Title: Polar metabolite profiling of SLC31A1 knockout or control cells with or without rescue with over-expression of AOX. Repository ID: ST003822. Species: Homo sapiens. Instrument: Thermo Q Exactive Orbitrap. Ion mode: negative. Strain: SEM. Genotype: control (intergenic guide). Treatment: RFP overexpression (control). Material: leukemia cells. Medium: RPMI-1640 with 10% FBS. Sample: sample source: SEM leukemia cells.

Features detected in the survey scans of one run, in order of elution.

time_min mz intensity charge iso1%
7.82 305.024 1.3e5 - -
7.82 516.038 1.0e5 - -
7.82 229.997 9.3e4 - -
7.82 535.054 8.2e4 - -
7.84 349.040 1.5e6 1 13
7.84 335.001 1.5e5 - -
7.84 397.063 8.2e4 - -
7.84 291.053 1.1e6 - -
7.84 185.009 1.1e6 - -
7.84 201.052 9.0e5 - -
7.84 155.000 7.9e5 - -
7.84 446.991 6.0e5 - -
7.84 515.035 4.2e5 - -
7.84 167.021 2.8e5 - -
7.84 365.014 2.2e5 - -
7.84 329.062 2.2e5 - -
7.84 394.009 1.8e5 - -
7.84 189.021 1.7e5 - -
7.84 352.057 1.3e5 - -
7.84 264.062 1.2e5 - -
7.84 365.084 1.2e5 - -
7.84 334.881 1.1e5 - -
7.84 220.055 9.9e4 - -
7.84 395.045 9.8e4 - -
7.84 227.202 9.0e4 - -
7.84 488.042 8.5e4 - -
7.84 517.051 8.2e4 - -
7.87 329.073 1.4e6 1 13
7.87 263.058 1.0e6 - -
7.87 71.014 9.2e5 - -
7.87 219.051 8.9e5 - -
7.87 196.055 7.2e5 1 20
7.87 249.043 6.1e5 - -
7.87 213.982 4.8e5 - -
7.87 211.001 4.7e5 - -
7.87 369.085 4.1e5 - -
7.87 371.030 2.8e5 - -
7.87 212.057 2.3e5 - -
7.87 359.084 2.1e5 - -
7.87 293.069 1.8e5 - -
